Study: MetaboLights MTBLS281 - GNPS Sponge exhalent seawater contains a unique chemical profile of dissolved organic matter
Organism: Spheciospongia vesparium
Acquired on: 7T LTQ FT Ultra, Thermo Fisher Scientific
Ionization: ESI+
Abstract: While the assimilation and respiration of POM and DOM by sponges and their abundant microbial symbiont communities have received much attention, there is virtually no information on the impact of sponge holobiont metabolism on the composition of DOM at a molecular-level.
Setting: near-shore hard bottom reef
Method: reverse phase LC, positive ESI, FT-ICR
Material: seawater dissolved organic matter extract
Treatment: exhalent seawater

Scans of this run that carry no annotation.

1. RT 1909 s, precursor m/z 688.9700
269.075	38
299.957	32
313.869	29
387.239	29
445.214	27
462.305	27
473.198	55
482.283	28
549.648	45
561.503	32
576.236	30
591.566	27
617.255	28
626.959	51
629.165	42
660.295	52
670.393	69
671.189	100

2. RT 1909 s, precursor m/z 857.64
397.417	65
416.379	81
546.192	81
655.588	50
665.749	52
683.391	81
711.403	100
723.225	73
725.411	51
746.336	60
755.683	47
757.626	62
789.099	80
813.185	78
813.745	93
815.246	65
829.630	59
839.748	85

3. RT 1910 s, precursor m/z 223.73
125.928	12
136.015	17
150.003	13
164.143	30
165.007	36
168.166	13
177.034	12
178.118	26
179.176	33
180.133	17
182.026	36
182.971	38
195.126	25
196.070	31
205.093	60
206.050	100
207.206	22
209.115	13

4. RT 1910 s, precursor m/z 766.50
251.303	34
367.164	31
417.181	28
430.017	78
433.313	24
638.713	64
649.471	39
655.155	32
658.715	36
665.139	33
681.587	25
697.201	25
702.849	30
706.420	52
720.423	25
722.650	40
731.395	40
748.177	100

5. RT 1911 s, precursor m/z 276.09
176.211	13
202.229	10
203.007	9
204.248	9
214.261	12
216.237	16
217.136	26
218.247	16
230.103	36
231.170	20
232.139	18
234.146	10
246.116	19
248.198	34
257.200	29
258.095	100
259.260	19
261.000	13

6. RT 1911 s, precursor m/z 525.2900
232.054	16
325.905	14
425.266	22
437.289	34
441.345	17
463.095	16
465.025	23
468.312	17
478.854	29
481.345	40
482.217	51
483.179	24
493.302	15
495.110	13
497.279	56
506.427	25
507.194	100
508.092	23

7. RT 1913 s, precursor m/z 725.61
219.138	10
243.027	15
333.238	9
345.183	8
361.038	18
400.336	19
419.204	7
429.187	23
431.118	100
448.131	8
448.998	37
479.514	8
535.530	14
588.270	8
679.393	22
681.418	16
682.801	9
707.431	25

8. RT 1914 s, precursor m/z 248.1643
122.011	7
186.049	10
188.051	11
189.145	8
190.144	16
192.068	15
202.063	22
202.867	13
204.153	33
205.132	47
206.103	27
216.250	14
219.141	8
220.153	22
230.023	100
231.035	51
233.117	21
239.163	12

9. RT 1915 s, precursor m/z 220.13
121.966	4
136.065	5
146.985	7
149.974	5
160.064	6
160.997	13
162.042	9
176.163	9
176.998	10
178.177	20
178.939	8
190.153	6
191.167	4
192.127	9
202.108	58
203.051	100
204.085	26
204.948	8

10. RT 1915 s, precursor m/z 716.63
261.985	13
309.342	14
342.247	20
372.265	16
452.478	16
523.635	23
572.391	15
572.987	15
579.281	14
588.424	19
596.335	13
632.560	17
638.249	17
642.246	15
654.504	17
655.702	26
670.690	100
699.637	17

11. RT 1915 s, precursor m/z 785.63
277.281	40
331.259	17
388.289	21
441.270	29
625.251	21
655.509	20
671.432	20
675.088	25
683.582	53
701.189	47
703.209	33
725.647	20
739.220	26
743.252	34
749.513	24
754.514	36
764.177	24
767.141	100

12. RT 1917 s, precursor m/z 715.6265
206.887	7
354.312	8
364.260	9
377.215	12
400.183	11
409.176	8
421.300	12
442.141	15
569.642	13
579.143	21
588.315	8
653.380	10
657.517	8
671.102	26
671.620	16
672.217	33
697.306	100
698.158	10

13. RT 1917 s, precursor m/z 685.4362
345.887	28
348.991	24
361.328	24
410.297	22
424.326	30
489.396	22
495.446	34
498.108	24
522.648	24
556.041	22
596.439	28
597.656	39
639.150	98
640.841	53
641.478	53
650.284	31
656.463	20
667.383	100

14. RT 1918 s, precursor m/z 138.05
69.964	4
81.971	6
95.048	4
95.963	51
96.927	100
120.953	57

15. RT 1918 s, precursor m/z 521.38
345.167	8
349.320	44
355.316	23
375.113	14
377.256	100
436.296	9
449.424	10
453.234	14
475.081	9
477.373	58
478.282	14
485.324	8
489.267	11
490.272	10
493.283	11
502.793	8
503.309	43
504.253	29

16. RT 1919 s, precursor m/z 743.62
361.231	26
362.378	35
473.206	26
484.866	63
491.244	43
506.311	23
549.060	26
602.494	23
614.343	19
643.249	23
683.612	36
685.191	56
686.224	100
697.243	47
700.222	30
715.256	22
725.397	45
727.563	43

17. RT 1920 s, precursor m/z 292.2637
194.054	4
206.083	4
216.071	4
218.190	8
219.077	100
222.138	3
224.057	3
229.013	3
232.096	10
246.221	10
248.084	8
249.135	4
250.189	3
260.209	4
264.150	8
274.163	28
275.070	15

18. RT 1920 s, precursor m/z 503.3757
192.904	20
207.028	14
327.051	12
367.435	12
404.330	11
415.027	26
428.962	20
443.116	16
444.283	14
444.939	16
457.171	24
459.465	11
460.240	16
467.085	15
476.293	11
485.304	52
486.089	34
487.219	100

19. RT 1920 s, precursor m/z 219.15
163.123	6
174.182	5
174.956	10
176.100	4
176.974	4
178.150	9
189.142	13
190.023	3
190.988	7
201.009	7
202.111	9
203.093	100

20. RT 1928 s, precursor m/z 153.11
58.943	4
84.895	12
92.038	4
92.963	15
95.928	5
97.032	13
98.074	8
107.021	13
109.089	26
110.016	26
111.060	74
111.967	59
120.942	4
123.990	16
124.985	54
125.947	9
135.007	100
135.968	46

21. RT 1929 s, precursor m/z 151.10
67.948	4
81.106	7
81.937	5
95.045	5
105.039	21
107.061	10
108.956	88
109.965	100
111.011	25
123.007	68
123.989	18
133.072	31
134.051	18
136.164	15

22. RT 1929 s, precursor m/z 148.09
105.086	4
106.965	100
108.058	16
119.925	18
125.109	4
131.089	6
133.120	10

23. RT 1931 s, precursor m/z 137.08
94.892	100
95.947	5
109.957	14
119.936	19

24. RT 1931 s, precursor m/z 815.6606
413.281	25
430.938	83
756.948	40
757.565	100
769.216	26
773.275	35

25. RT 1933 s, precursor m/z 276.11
113.120	7
114.966	8
136.102	14
139.946	11
168.220	14
192.236	8
193.193	6
206.117	6
212.216	8
220.157	15
230.093	24
230.958	10
234.032	22
241.908	13
248.168	100
248.912	27
258.225	85
258.952	11

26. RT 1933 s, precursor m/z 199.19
69.088	36
70.924	13
85.992	11
93.008	16
107.078	18
108.086	22
111.136	36
114.004	10
125.165	16
126.005	22
139.110	10
143.182	19
155.062	35
157.001	52
160.119	23
171.038	57
172.102	25
181.109	100

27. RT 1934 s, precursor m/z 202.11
160.150	10
161.004	100
162.060	15
174.018	8
175.095	15
183.973	5
185.065	7

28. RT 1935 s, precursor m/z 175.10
83.068	4
93.041	5
105.026	8
107.031	19
110.984	5
119.886	6
122.010	5
129.080	6
131.093	3
133.120	38
133.959	100
134.930	43
147.010	51
148.050	90
157.161	26
158.025	28
159.955	10

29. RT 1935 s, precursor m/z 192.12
60.033	6
107.064	3
109.950	100
120.023	3
124.024	8
134.101	3
148.958	11
150.023	14
151.042	45
152.122	8
164.141	5
164.978	18
175.025	17
177.032	3

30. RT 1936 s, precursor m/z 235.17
126.009	4
139.158	3
151.076	7
152.945	8
163.121	7
166.884	4
175.051	8
177.029	3
179.080	100
189.154	18
192.074	6
192.962	4
207.086	9
217.055	17
218.010	8

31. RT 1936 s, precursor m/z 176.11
81.897	100
82.952	4
108.121	3
129.922	4
132.099	4
133.025	17
133.939	32
135.022	66
135.976	19
143.075	3
148.042	33
149.088	44
158.168	21
159.101	9
161.005	19
162.074	3

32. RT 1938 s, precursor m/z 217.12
84.963	11
131.033	7
134.063	7
142.993	5
145.164	5
148.059	6
157.025	12
157.842	8
160.198	7
160.918	9
171.110	12
173.062	9
175.012	100
176.087	29
189.149	50
189.984	8
199.027	25
200.129	9

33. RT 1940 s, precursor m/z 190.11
81.039	4
107.895	8
109.031	4
109.986	6
111.074	7
118.023	3
119.141	10
122.114	5
134.142	8
146.059	4
148.149	25
148.972	100
150.103	50
162.085	89
163.093	80
172.116	23
173.121	51
175.081	37

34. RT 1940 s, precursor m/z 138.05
81.979	6
82.995	7
83.989	4
85.069	11
94.929	86
95.930	100
96.910	28
106.096	5
109.911	46
111.038	33
119.931	13
121.010	27
123.023	4

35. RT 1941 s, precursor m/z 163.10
82.944	4
91.002	6
96.009	3
106.946	20
115.095	8
116.970	5
118.932	8
120.056	14
120.943	47
121.985	85
123.055	24
129.021	6
134.003	9
135.110	71
136.093	100
144.995	49
146.038	35
147.092	4

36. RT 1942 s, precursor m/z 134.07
93.055	83
94.042	16
105.860	25
106.941	100
116.989	19
119.088	6

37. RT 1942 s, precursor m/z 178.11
96.934	7
109.972	8
110.985	10
118.867	9
122.087	7
132.038	8
135.088	8
136.059	54
137.008	100
138.036	4
150.062	36
151.078	33
159.990	7
161.184	40
162.093	3
163.104	12

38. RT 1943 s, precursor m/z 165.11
82.999	8
85.095	4
92.927	5
95.042	16
107.045	13
109.043	33
111.947	7
118.999	17
121.137	7
122.016	26
123.110	45
123.942	61
125.082	13
135.860	6
137.016	100
147.069	48
148.088	15
150.133	7

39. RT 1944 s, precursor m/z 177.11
81.023	15
95.093	33
107.069	14
108.075	10
109.098	21
111.085	12
121.129	19
131.174	32
133.113	23
133.985	14
135.071	80
136.058	78
137.005	58
149.078	100
150.127	13
159.098	64
160.042	16
161.976	29

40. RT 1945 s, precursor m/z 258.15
149.073	52
159.155	15
172.072	16
175.150	20
177.125	22
185.909	17
187.126	24
198.222	15
205.174	28
207.922	20
214.030	23
216.215	82
217.064	71
229.241	30
230.174	77
231.257	17
239.185	51
241.077	100

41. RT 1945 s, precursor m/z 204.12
125.094	8
126.055	20
138.050	11
144.990	6
145.937	11
158.021	6
159.030	3
160.006	5
160.970	14
162.047	25
162.924	52
164.096	24
167.938	7
175.969	100
177.043	31
186.007	37

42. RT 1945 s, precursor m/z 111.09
54.948	14
66.954	6
69.019	37
82.912	100
83.919	15
96.068	10

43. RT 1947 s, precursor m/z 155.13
58.035	11
72.073	15
81.106	5
86.081	5
99.007	11
107.082	4
109.062	11
110.050	8
111.003	19
112.011	54
113.067	28
113.942	100
125.073	10
125.884	4
126.972	24
136.988	83
137.929	36

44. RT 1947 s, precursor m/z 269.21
82.958	7
97.084	8
110.990	12
157.177	5
196.981	7
210.225	8
212.060	10
213.130	100
223.140	20
225.127	16
227.131	15
227.839	10
241.170	45
242.134	6
251.160	25
252.262	12
253.065	13
255.284	5

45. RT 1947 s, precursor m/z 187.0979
114.966	3
126.996	8
127.913	4
128.870	4
131.040	10
138.960	4
143.057	12
145.078	51
146.168	35
146.978	14
153.068	4
157.007	7
159.173	100
169.117	26
170.151	6
172.131	26

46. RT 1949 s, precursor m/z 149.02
66.913	4
78.940	5
81.012	4
92.917	35
95.070	4
95.988	5
104.999	4
107.044	51
107.942	34
109.061	12
120.989	100
121.921	44
132.124	10
132.897	14
133.968	12

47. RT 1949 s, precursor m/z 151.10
69.066	4
90.998	9
93.126	3
94.060	5
94.980	31
105.115	9
107.087	17
108.961	47
110.090	83
110.918	100
121.064	6
121.873	5
123.072	79
124.122	41
132.980	31
134.098	42
135.958	6

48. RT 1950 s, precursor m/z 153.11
58.992	4
78.870	4
92.946	9
96.065	4
96.970	12
106.928	25
109.079	3
110.024	44
110.975	32
111.985	100
123.858	9
124.914	49
126.013	26
135.057	56
136.078	29
138.128	7

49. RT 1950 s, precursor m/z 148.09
69.948	4
71.963	4
93.993	10
104.945	27
105.984	24
106.901	68
119.048	15
120.036	70
120.881	100
129.895	32
131.112	39

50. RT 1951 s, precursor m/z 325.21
268.154	28
269.139	100
307.208	4

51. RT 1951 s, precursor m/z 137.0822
80.938	7
94.976	100
95.893	7
109.088	19
109.974	28
119.916	16

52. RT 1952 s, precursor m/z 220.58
123.117	34
137.156	24
161.135	27
164.127	56
174.042	24
175.061	22
176.107	30
176.813	32
177.969	51
179.049	93
185.012	18
192.091	79
193.145	50
202.015	58
203.025	100
204.086	28
205.051	17
206.187	24

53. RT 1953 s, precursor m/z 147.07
79.943	4
82.007	5
90.983	4
104.932	27
106.068	50
107.064	8
119.020	100
119.977	60
129.036	38
130.031	23

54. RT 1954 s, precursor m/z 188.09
95.027	4
113.875	8
119.863	22
121.145	13
132.946	7
134.080	15
135.149	32
146.023	20
147.126	46
148.082	22
152.084	6
160.007	81
161.051	100
169.955	69
171.139	22

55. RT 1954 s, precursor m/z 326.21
202.145	6
216.124	5
242.050	9
267.935	5
269.062	23
270.196	100
280.111	11
282.111	3
283.167	7
284.280	7
298.258	9
299.007	6
307.902	18
309.209	10

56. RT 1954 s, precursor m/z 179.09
81.014	5
95.061	12
97.050	5
107.140	4
108.129	10
108.935	9
119.087	9
121.105	5
123.071	14
135.114	13
136.120	10
137.003	100
138.108	26
149.925	5
151.080	49
152.086	4
161.149	36
162.129	22

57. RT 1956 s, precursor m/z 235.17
104.994	5
150.997	8
163.078	4
164.193	3
175.052	5
177.216	7
179.082	100
182.979	5
189.111	15
190.044	4
192.194	3
192.999	16
194.039	3
203.054	4
207.104	7
208.146	5
217.103	15
218.227	31

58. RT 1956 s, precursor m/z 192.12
82.940	8
109.927	100
112.024	6
123.873	13
132.967	17
135.037	8
136.044	8
138.115	6
148.146	10
149.110	13
150.061	44
151.007	84
152.196	11
164.070	18
165.185	19
174.135	24
174.975	43
177.051	7

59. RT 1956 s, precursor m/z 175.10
105.032	32
106.937	21
119.007	7
122.020	5
128.908	8
130.903	9
133.028	60
134.042	55
135.125	21
147.010	100
147.900	39
157.053	27
158.021	24
160.902	3

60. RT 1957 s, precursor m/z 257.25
102.992	26
136.961	12
148.938	11
149.828	12
173.010	15
177.912	13
202.100	13
211.101	14
213.215	50
214.206	20
215.201	66
216.112	14
217.073	31
229.191	100
231.103	19
239.121	34
240.197	21
243.229	11

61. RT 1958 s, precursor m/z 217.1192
84.988	7
133.128	14
147.105	4
157.079	7
158.052	17
158.987	7
160.916	4
171.117	13
173.168	5
175.015	100
176.174	23
177.013	13
188.111	6
188.985	31
190.148	14
198.990	21
200.053	20
202.082	5

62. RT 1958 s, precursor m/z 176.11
81.942	39
96.031	7
96.870	9
107.005	13
110.122	10
111.955	6
120.139	11
122.921	6
133.095	18
134.062	42
134.973	95
136.160	54
147.057	13
148.123	100
149.086	64
157.977	33
159.141	46
161.089	42

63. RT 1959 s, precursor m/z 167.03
108.999	7
109.905	4
110.963	9
120.935	9
122.122	7
125.091	6
138.137	3
139.112	20
148.988	100
150.195	8

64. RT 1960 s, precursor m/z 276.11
105.033	33
108.916	14
129.037	16
150.818	14
179.985	15
203.201	19
204.052	9
206.205	30
217.104	13
229.255	18
230.134	15
231.796	19
235.291	14
247.974	61
248.766	28
258.215	100
258.844	57
260.849	65

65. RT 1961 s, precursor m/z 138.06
67.994	14
80.914	3
81.931	13
93.922	8
94.897	57
96.047	74
96.963	48
98.099	6
107.053	3
109.015	12
109.893	100
111.034	22
120.044	21
121.051	29

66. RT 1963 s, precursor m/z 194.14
107.141	22
110.120	50
121.034	18
121.880	20
124.062	14
125.074	28
126.119	15
135.967	22
137.130	24
147.909	18
150.169	13
152.064	38
153.122	92
165.006	35
166.172	92
167.158	13
176.093	75
176.969	100

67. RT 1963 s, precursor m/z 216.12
112.097	23
119.904	18
144.982	30
146.041	24
160.156	13
162.029	18
172.025	87
173.198	30
174.106	72
174.951	93
176.158	88
181.151	25
185.133	18
188.185	84
188.979	100
198.100	49
199.150	75
201.109	15

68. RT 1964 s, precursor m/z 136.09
66.914	11
67.921	13
70.007	4
80.001	4
83.036	10
93.122	6
93.989	27
94.873	100
95.931	13
106.978	17
108.014	84
108.936	32
118.038	5
118.933	32
121.003	47

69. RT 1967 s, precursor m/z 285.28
88.998	10
146.935	22
173.197	28
176.103	37
183.941	22
199.031	26
212.248	14
225.207	20
229.247	16
231.034	15
241.121	12
243.066	71
249.095	14
257.059	73
267.152	100
268.014	57
269.152	17
271.166	20

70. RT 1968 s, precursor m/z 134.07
92.991	100
105.130	18
105.945	34
107.087	91
117.056	28
119.112	6
129.862	5

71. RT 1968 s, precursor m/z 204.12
130.945	7
132.005	12
134.105	10
136.080	16
146.162	9
148.100	14
151.032	4
160.063	15
161.018	11
162.199	23
163.180	31
164.032	17
169.153	10
176.141	100
177.060	24
185.898	27
187.152	32
189.030	16

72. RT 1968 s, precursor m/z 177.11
83.015	13
94.971	13
107.129	20
108.144	8
118.917	9
121.004	46
124.143	12
130.822	14
132.988	9
134.057	36
134.955	75
136.062	56
137.149	54
148.066	23
148.958	100
159.129	71
160.105	11
162.038	25

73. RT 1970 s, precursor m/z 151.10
93.070	5
93.985	4
94.991	54
105.082	8
108.015	4
108.998	68
110.013	72
111.055	79
119.128	4
122.998	100
124.083	41
133.021	61
134.073	55
136.034	9

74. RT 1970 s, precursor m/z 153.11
55.988	4
68.943	4
71.989	5
81.950	5
85.052	4
93.113	11
96.034	6
96.935	13
106.968	23
110.057	59
110.936	25
112.040	76
124.078	8
124.926	60
125.986	15
135.007	100
136.109	37
